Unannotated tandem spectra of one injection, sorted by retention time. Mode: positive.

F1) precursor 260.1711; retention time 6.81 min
133.057 41
134.062 43
135.060 45
146.060 233
147.065 253
148.071 53
159.068 76
162.052 76
172.079 60
175.063 999
176.069 178
186.055 213
188.071 225
189.076 82
202.087 69
214.131 78
258.153 97

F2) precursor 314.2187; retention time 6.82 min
146.060 615
147.070 272
160.052 168
161.047 140
172.069 196
174.054 433
175.064 999
186.054 307
187.055 224
189.104 147
199.094 216
216.103 196
258.150 189
312.203 112

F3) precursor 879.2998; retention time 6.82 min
116.058 52
172.115 183
286.026 60
288.034 40
471.103 999
472.106 180
473.103 331

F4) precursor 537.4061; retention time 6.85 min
144.019 353
158.053 584
159.072 415
195.117 461
198.093 323
260.164 815
270.177 338
278.177 523
278.698 431
286.180 861
288.195 292
369.208 999
370.213 446
371.209 369
486.329 307
535.325 307

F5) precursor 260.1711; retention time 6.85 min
130.066 67
134.062 71
146.061 247
147.067 180
148.070 171
153.100 62
158.061 98
159.066 158
160.076 67
162.049 44
172.077 78
175.063 999
176.066 296
184.073 44
186.055 485
187.056 60
188.069 342
189.075 125
198.093 51
200.107 53
202.080 174
203.094 60
214.075 65
245.118 69
247.138 44
258.146 136

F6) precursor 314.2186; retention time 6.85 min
107.089 160
146.061 629
147.072 132
159.064 166
160.070 105
161.047 121
170.060 105
172.075 215
174.063 210
175.061 999
176.072 254
182.085 121
183.075 132
184.068 193
186.053 276
188.066 618
189.074 436
198.093 138
199.090 110
200.099 132
202.087 177
214.094 171
301.226 166
312.197 204
312.365 127

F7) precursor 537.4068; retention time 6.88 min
117.018 348
201.046 484
229.122 378
233.192 484
250.133 545
256.269 287
259.206 333
260.165 832
369.212 999
371.185 439

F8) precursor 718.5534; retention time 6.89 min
83.088 65
97.072 70
109.104 65
123.122 50
135.113 52
136.122 65
148.125 52
149.139 46
163.149 52
179.189 41
219.216 46
239.246 48
240.240 77
247.242 72
265.253 135
308.306 72
313.273 63
339.290 107
340.296 46
390.993 68
439.204 46
575.502 417
576.503 159
577.520 999
578.361 50
578.522 413
579.506 53
715.079 68

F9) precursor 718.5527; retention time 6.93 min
83.085 117
95.087 149
97.104 51
109.100 72
113.128 66
121.108 102
123.115 72
149.135 81
153.123 53
184.068 62
237.219 57
239.236 111
247.234 64
248.241 57
265.248 89
280.254 79
282.281 104
309.311 55
313.281 174
329.251 55
339.290 59
454.659 60
459.319 59
575.504 291
576.503 115
577.514 999
578.520 327
579.520 64

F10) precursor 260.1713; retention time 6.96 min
103.052 48
146.061 330
147.070 196
148.071 43
159.071 63
160.078 42
162.052 41
174.056 105
175.063 999
176.070 185
177.099 43
186.057 260
187.066 56
188.072 118
189.073 67
192.066 45
258.152 140

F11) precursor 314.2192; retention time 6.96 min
133.061 118
146.063 344
158.053 113
159.068 102
162.068 188
163.052 188
172.077 166
174.054 258
175.061 999
184.071 204
186.063 118
188.073 381
199.098 161
201.119 107
203.085 145
207.101 140
312.195 268
312.328 199

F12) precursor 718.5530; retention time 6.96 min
95.086 54
97.097 70
121.101 61
135.123 50
137.135 77
191.175 68
209.189 43
223.198 61
237.219 54
239.234 99
265.254 391
280.264 56
282.279 54
283.292 45
308.286 77
313.267 56
314.286 45
330.236 43
340.269 68
421.434 66
480.290 52
569.159 63
575.510 287
576.494 122
577.516 999
578.525 513
579.531 115
580.526 93

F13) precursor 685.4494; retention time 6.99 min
145.039 45
173.083 74
185.890 57
224.057 57
273.078 72
286.188 74
287.094 57
295.010 69
307.165 60
310.357 45
315.080 50
317.040 50
335.051 69
351.087 69
375.165 50
435.036 57
452.165 72
537.396 57
553.323 55
643.291 999
644.301 279
645.300 136
646.332 62
653.311 45
661.308 69
667.202 86
683.249 76
685.441 949

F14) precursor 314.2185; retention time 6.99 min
107.090 68
146.064 290
147.068 167
148.080 60
156.081 68
158.090 55
159.073 68
172.077 52
174.060 115
175.061 536
176.073 120
186.055 128
188.070 125
189.081 107
197.091 68
199.055 58
200.064 154
202.085 125
228.111 55
312.213 115
314.215 999

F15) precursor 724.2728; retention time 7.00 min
241.194 114
333.041 71
335.042 48
351.058 56
359.056 90
399.085 45
401.087 43
415.110 54
416.115 44
611.151 44
627.159 99
667.205 150
669.192 72
683.233 999
684.236 280
685.229 364
685.439 501
686.243 116
686.437 147

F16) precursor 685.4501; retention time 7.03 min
643.300 999
644.302 271
645.308 100
683.241 79
685.444 177

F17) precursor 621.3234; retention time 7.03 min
141.069 77
147.120 86
175.018 77
214.176 81
215.145 395
223.057 999
224.058 169
231.194 57
241.069 144
241.202 61
243.182 72
271.206 174
279.117 569
280.119 111
283.125 140
287.183 56
297.132 54
313.218 81
335.178 154
398.152 56
453.127 350
454.132 109
509.194 949
510.195 95
511.202 61
538.395 59
565.251 75
566.266 59

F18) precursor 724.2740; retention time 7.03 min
95.087 76
223.058 58
242.196 68
283.275 58
310.191 60
313.274 60
333.029 84
349.069 109
351.037 68
369.032 99
382.076 55
385.097 58
399.103 103
417.120 62
441.229 58
487.391 76
667.216 130
668.210 111
669.206 115
683.239 999
684.241 257
685.240 331
685.446 670
686.240 154
686.454 111
703.444 66
721.347 66
722.523 68

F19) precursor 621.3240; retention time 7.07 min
121.088 64
143.097 64
147.030 73
175.111 60
178.101 55
194.043 82
205.043 71
213.165 153
215.156 76
221.129 62
223.056 999
224.061 200
241.060 144
243.179 107
271.215 200
279.116 500
287.182 55
297.121 56
321.019 58
335.180 126
397.055 58
405.369 71
453.124 211
454.119 82
509.193 508
510.199 251
527.558 62
529.199 69

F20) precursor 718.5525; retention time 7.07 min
81.077 126
85.103 56
95.093 91
97.110 63
121.102 109
123.116 63
164.015 91
239.237 177
265.259 191
266.273 77
281.271 49
282.281 112
311.268 44
313.282 114
326.117 58
330.274 77
339.293 135
548.298 61
573.472 58
575.505 205
576.519 105
577.528 999
578.526 403
579.530 126
718.551 56

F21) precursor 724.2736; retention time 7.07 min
187.153 62
205.036 51
236.957 64
280.118 56
331.058 60
359.057 64
361.054 82
399.089 81
400.966 52
415.108 66
553.340 52
578.525 69
579.535 88
610.979 52
627.175 71
651.208 52
669.195 133
670.217 103
683.239 999
684.248 306
685.243 317
685.442 641
686.258 142
686.447 279
687.239 69
687.434 56
721.366 101
722.372 52

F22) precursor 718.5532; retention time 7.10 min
67.055 86
83.085 92
109.097 101
111.117 70
112.080 79
122.106 89
123.122 73
149.140 113
163.150 208
166.159 82
167.147 70
219.236 73
226.937 101
265.261 107
282.282 223
283.282 171
308.288 165
312.256 86
340.304 73
394.264 76
435.299 92
444.362 79
575.504 391
576.513 232
577.517 999
578.524 919
579.523 110
579.930 101

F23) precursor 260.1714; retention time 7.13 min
103.065 44
119.075 57
133.051 117
146.058 192
147.064 243
156.079 50
159.066 107
160.055 47
174.055 49
175.064 999
176.067 157
186.058 242
188.071 186
200.099 44
258.145 116

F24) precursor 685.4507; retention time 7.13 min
288.194 999
290.199 431
327.057 470
364.217 627
388.161 431
471.127 568
496.274 627
497.289 607
553.332 490
599.321 431
619.540 705
643.285 999
682.467 294

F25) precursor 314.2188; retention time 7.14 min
146.062 999
147.068 239
151.064 230
159.063 345
174.053 592
175.068 857
176.075 212
184.072 186
186.054 955
188.063 566
189.074 424
200.071 265
202.087 460
212.074 186
214.112 247
240.130 256
244.130 283
312.204 424
312.329 283

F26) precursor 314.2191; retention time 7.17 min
118.062 68
128.043 96
146.066 171
158.057 114
159.055 68
172.082 114
174.054 188
175.060 999
176.066 203
184.077 142
186.060 238
187.055 96
188.072 487
189.071 107
190.057 68
198.092 96
199.062 96
202.085 85
209.087 82
213.089 85
214.084 68
216.113 92
230.116 92
296.191 85
312.195 206

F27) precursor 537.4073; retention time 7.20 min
240.143 174
260.160 198
271.204 198
286.177 833
299.061 246
313.190 167
369.203 999
370.205 468
492.263 293
519.950 167
534.496 174

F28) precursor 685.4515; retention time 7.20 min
259.154 470
260.160 607
286.180 588
288.183 627
441.177 450
496.264 999
549.485 392
558.878 842
608.404 392
619.269 509
633.178 646
643.299 999
644.311 392
662.311 392
682.975 411
683.364 353
683.616 568

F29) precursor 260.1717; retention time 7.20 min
118.061 45
119.075 43
146.059 260
147.068 192
159.065 127
175.062 999
176.065 211
184.085 43
186.056 246
187.063 81
188.069 430
189.075 107
200.076 60
202.086 91
204.103 42
209.880 45
216.094 43
258.147 154

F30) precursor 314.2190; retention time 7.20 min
144.042 143
146.062 644
147.064 179
158.100 82
159.071 126
162.049 135
172.071 110
174.048 241
175.062 999
176.068 82
184.085 139
186.058 485
187.072 171
188.068 228
189.074 334
199.098 126
200.064 139
202.077 151
210.092 102
214.093 86
218.866 114
226.120 122
228.099 82
238.132 102
268.304 114
312.196 281

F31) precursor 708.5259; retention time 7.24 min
226.955 82
289.212 61
302.177 61
327.079 100
335.164 73
335.993 76
383.142 88
385.140 58
439.196 250
440.201 155
442.230 64
495.266 707
496.256 116
497.269 76
530.938 73
537.405 61
551.322 445
552.333 219
553.336 64
607.393 999
608.388 274
609.406 58
663.329 64
663.453 387
664.452 122
673.711 128

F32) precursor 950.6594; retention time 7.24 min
286.180 999
287.183 182
288.196 959
289.197 209

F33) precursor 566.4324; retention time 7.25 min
133.097 54
159.071 52
213.115 59
226.945 67
272.160 69
274.140 62
282.284 49
286.181 999
287.184 180
287.804 54
288.193 410
296.202 69
298.356 57
305.187 54
310.297 94
312.209 64
314.207 121
340.235 64
366.214 52
367.276 57
374.038 109
378.291 64
526.336 57
563.369 145

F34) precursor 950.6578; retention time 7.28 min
286.182 999
287.184 173
288.197 837
289.199 134

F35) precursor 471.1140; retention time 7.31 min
102.090 78
116.048 92
168.973 105
170.093 70
172.115 999
173.117 46
174.123 108
180.112 70
210.056 65
264.290 65
270.030 51
280.926 54
286.038 62
287.032 43
288.032 124
311.298 57
405.146 70
469.383 181
469.497 73

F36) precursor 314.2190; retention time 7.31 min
132.048 151
146.057 379
158.053 114
159.068 135
170.060 139
174.054 375
175.064 999
176.074 257
177.071 102
186.056 526
188.069 526
192.061 126
198.048 102
200.071 122
202.100 126
212.065 122
216.104 86
226.087 155
227.129 131
241.123 135
244.140 106
301.104 86
312.212 57
312.379 77

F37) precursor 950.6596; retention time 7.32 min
286.182 999
287.184 157
288.197 825
289.199 133

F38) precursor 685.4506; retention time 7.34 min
238.112 512
243.932 731
276.150 560
278.103 512
286.181 926
288.200 390
289.224 512
297.279 633
312.199 560
314.207 609
441.210 828
443.315 682
471.101 560
553.349 487
625.505 609
629.977 804
643.293 999
662.724 828
665.435 463
683.267 780

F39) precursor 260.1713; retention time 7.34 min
146.061 227
147.068 330
159.065 98
161.053 46
162.059 115
172.077 55
175.064 999
176.068 376
186.054 297
188.073 233
189.076 76
200.074 97
202.088 53
214.085 53
258.153 133

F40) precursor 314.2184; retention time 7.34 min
70.079 116
115.075 69
132.041 73
146.059 456
147.069 245
147.173 112
148.079 73
154.056 119
158.101 79
159.068 132
171.075 76
172.070 205
174.056 96
175.062 999
176.068 179
186.063 235
187.056 205
188.073 549
189.079 136
192.057 93
196.062 73
199.063 179
200.081 175
202.102 179
208.093 83
226.090 76
312.199 112
312.361 99

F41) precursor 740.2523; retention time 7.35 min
120.968 113
122.106 136
164.010 268
226.952 132
241.192 215
288.195 155
312.255 113
326.977 192
359.056 124
361.050 196
365.041 124
366.045 211
375.033 170
413.075 132
415.063 196
431.089 143
433.088 124
449.101 494
450.104 192
451.089 219
564.273 136
577.510 113
599.504 196
699.211 999
700.209 456
701.216 596
702.196 230
717.211 121

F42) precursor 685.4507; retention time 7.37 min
123.937 539
260.161 428
286.173 999
288.191 713
302.167 682
440.206 317
534.426 317
608.391 349
671.251 333
683.610 412

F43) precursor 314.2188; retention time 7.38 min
117.060 62
146.061 391
147.067 173
159.067 122
160.070 122
162.056 57
169.089 57
172.069 85
174.053 266
175.063 592
176.064 133
186.052 224
187.058 139
188.070 999
189.081 300
198.092 105
199.063 105
200.071 102
201.073 71
202.087 119
212.112 62
213.088 93
216.122 59
268.221 54
296.214 65
312.194 136

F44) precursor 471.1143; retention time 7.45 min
116.058 318
118.048 137
170.102 77
172.116 999
173.112 49
268.034 54
286.036 123
286.204 94
287.028 77
288.131 83
298.193 60
300.034 63
314.230 66
328.316 66
329.172 72
376.337 54
377.327 66
397.169 57
409.289 80
429.376 54
468.367 97
469.372 112

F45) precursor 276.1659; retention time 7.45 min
113.027 75
119.076 83
146.058 45
147.063 179
161.076 86
162.053 53
172.078 68
174.061 65
175.065 999
176.070 128
178.052 75
179.967 53
183.067 48
188.077 106
189.075 154
192.069 98
203.086 88
215.084 65
230.117 48
258.151 83
261.140 50
262.222 60
273.193 118
274.178 788

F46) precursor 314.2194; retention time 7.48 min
134.065 96
135.134 147
146.064 752
147.065 339
157.084 89
158.060 127
159.068 231
160.076 81
162.052 170
163.051 81
174.048 297
175.063 999
176.067 197
184.076 135
186.054 424
188.070 837
189.076 401
194.067 85
198.096 104
199.080 127
200.077 135
202.090 108
213.109 93
216.112 104
225.115 116
242.172 96
258.208 123
312.203 305

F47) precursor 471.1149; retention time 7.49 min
116.055 463
128.144 89
129.983 103
134.055 86
163.116 79
172.116 999
173.118 110
174.114 175
211.128 103
260.160 79
265.067 65
286.039 185
286.185 120
287.031 55
288.031 69
314.217 93
412.077 82
430.390 82
469.388 106

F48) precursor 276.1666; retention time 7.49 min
119.075 41
142.067 43
146.063 123
147.067 132
154.063 65
162.060 88
164.013 52
169.976 50
175.061 999
176.066 110
188.075 153
189.074 76
200.098 71
202.086 47
214.074 82
257.126 50
258.149 60
273.202 58
274.179 949

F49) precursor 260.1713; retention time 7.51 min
146.059 105
147.066 215
159.064 87
172.072 42
174.055 82
175.062 999
176.067 115
186.056 179
188.069 204
189.075 75
258.147 142

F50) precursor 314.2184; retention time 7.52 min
79.028 128
81.069 118
132.047 133
146.058 566
147.067 566
158.059 128
172.067 271
174.051 699
175.063 999
176.066 463
184.084 113
185.080 187
186.057 517
187.055 212
188.070 822
189.072 197
198.091 202
200.077 177
201.081 162
202.084 202
214.083 285
215.097 138
226.084 128
242.112 310
245.136 108
299.192 113
312.193 625
312.354 148

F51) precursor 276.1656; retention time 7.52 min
146.052 59
147.065 139
148.077 75
159.071 150
161.065 61
162.067 48
174.052 95
175.061 749
175.135 43
176.065 161
178.046 45
179.060 45
186.082 54
188.071 182
202.083 57
212.036 57
214.022 48
214.092 132
216.093 45
230.124 52
254.070 54
256.134 79
258.148 57
260.097 48
274.177 999

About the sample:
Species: Pseudomonas aeruginosa
Acquired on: microTOF LC
Preparation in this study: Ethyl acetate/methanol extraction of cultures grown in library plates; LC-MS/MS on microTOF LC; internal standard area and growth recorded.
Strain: PA14
Genotype: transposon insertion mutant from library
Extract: ethyl acetate/methanol
Title: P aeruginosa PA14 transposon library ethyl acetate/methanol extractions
